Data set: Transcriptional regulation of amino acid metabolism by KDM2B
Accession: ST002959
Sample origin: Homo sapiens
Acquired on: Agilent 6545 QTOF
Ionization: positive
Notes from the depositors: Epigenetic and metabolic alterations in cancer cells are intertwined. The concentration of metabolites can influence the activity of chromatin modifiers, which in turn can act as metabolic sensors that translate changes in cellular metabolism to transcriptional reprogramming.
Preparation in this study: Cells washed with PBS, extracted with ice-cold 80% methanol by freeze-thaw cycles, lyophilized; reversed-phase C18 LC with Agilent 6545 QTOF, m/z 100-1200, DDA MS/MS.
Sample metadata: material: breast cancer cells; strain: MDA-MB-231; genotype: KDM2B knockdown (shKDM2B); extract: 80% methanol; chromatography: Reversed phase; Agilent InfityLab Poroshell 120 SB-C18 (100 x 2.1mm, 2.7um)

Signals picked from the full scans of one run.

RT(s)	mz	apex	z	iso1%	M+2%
80	280.9700	2.2e5	-	-	-
80	260.0524	2.2e5	-	-	-
80	214.9684	1.9e5	-	-	-
80	277.0886	1.9e5	-	-	-
80	471.0587	1.8e5	-	-	-
81	204.0862	9.2e5	-	-	-
81	223.0116	7.8e5	-	-	-
81	141.0655	6.6e5	-	-	-
81	337.1596	4.6e5	-	-	-
81	266.8484	3.7e5	-	-	-
81	209.0586	3.6e5	-	-	-
81	264.8517	3.5e5	-	-	-
81	302.0368	3.3e5	-	-	-
81	196.0726	3.2e5	-	-	-
81	342.9704	2.7e5	-	-	-
81	470.9545	2.6e5	-	-	-
81	217.9926	2.5e5	-	-	-
81	384.9664	1.5e5	-	-	-
81	216.9222	1.4e6	-	-	-
81	427.0936	8.3e5	-	-	-
81	276.1180	7.2e5	-	-	-
81	793.9910	5.9e5	1	21	-
81	193.1304	4.8e5	-	-	-
81	611.0244	4.1e5	-	-	-
81	449.0762	3.7e5	-	-	-
81	214.0888	3.6e5	-	-	-
81	789.9511	3.1e5	1	29	58
81	633.0069	2.4e5	-	-	-
81	851.9489	2.1e5	-	-	-
81	690.0062	2.0e5	-	-	-
81	307.0501	1.7e5	-	-	-
81	455.0522	1.5e5	-	-	-
81	441.2969	1.4e5	-	-	-
82	330.1384	1.1e6	1	12	-
82	150.0215	1.1e6	-	-	-
82	731.9915	8.4e5	1	24	31
82	172.0035	7.7e5	-	-	-
82	772.0110	6.2e5	1	24	-
82	226.9505	5.6e5	-	-	-
82	448.9726	4.7e5	-	-	-
82	663.0425	3.6e5	-	-	-
82	351.0675	3.6e5	-	-	-
82	589.0438	3.3e5	-	-	-
82	750.0262	2.8e5	1	23	-
82	393.0523	2.8e5	-	-	-
82	668.0261	2.8e5	-	-	-
82	742.0200	2.5e5	-	-	-
82	241.0789	2.3e5	-	-	-
82	295.1017	1.9e5	-	-	-
82	178.0705	1.7e5	-	-	-
83	285.0686	3.1e5	-	-	-
83	641.0604	1.6e5	2	55	-
83	246.0903	1.0e6	-	-	-
83	276.1003	6.1e5	-	-	-
83	189.0726	4.6e5	-	-	-
83	384.1489	3.4e5	-	-	-
83	318.0277	1.6e5	-	-	-
83	602.0089	1.5e5	-	-	-
84	263.0867	8.8e5	-	-	-
84	573.9470	6.2e5	-	-	-
84	591.9597	5.8e5	-	-	-
84	625.1149	4.9e5	1	23	-
84	730.2380	3.9e5	1	40	-
84	190.1181	2.0e5	-	-	-
84	343.1061	1.7e5	-	-	-
84	571.9530	1.6e5	-	-	-
84	254.6065	1.6e5	-	-	-
84	1079.0811	1.5e5	-	-	-
84	563.2296	1.4e5	-	-	-
85	877.0484	1.1e6	-	-	-
85	215.0456	1.1e6	-	-	-
85	179.1281	1.1e6	2	23	-
85	255.0968	1.0e6	1	10	-
85	238.0370	9.9e5	-	-	-
85	855.0651	9.9e5	-	-	-
85	173.0918	9.6e5	-	-	-
85	569.9773	9.1e5	1	12	-
85	264.1371	8.0e5	-	-	-
85	357.2491	7.9e5	1	21	-
85	172.1201	7.7e5	2	25	-
85	216.0294	7.1e5	-	-	-
85	547.9950	6.4e5	1	10	-
85	210.0426	6.2e5	-	-	-
85	549.9695	5.9e5	-	-	-
85	343.2333	5.8e5	1	17	-
85	899.0274	5.7e5	-	-	-
85	249.1075	5.7e5	-	-	-
85	231.0972	5.5e5	-	-	-
85	426.9908	5.5e5	-	-	-
85	368.0221	5.3e5	-	-	-
85	242.0768	5.2e5	-	-	-
85	314.0832	5.0e5	-	-	-
85	546.2030	4.9e5	1	23	-
85	333.1758	4.5e5	-	-	-
85	582.0588	4.3e5	-	-	-
85	473.1182	4.2e5	-	-	-
85	299.0844	4.1e5	-	-	-
85	244.1287	3.8e5	-	-	-
85	232.0245	3.6e5	-	-	-
85	422.0352	3.2e5	-	-	-
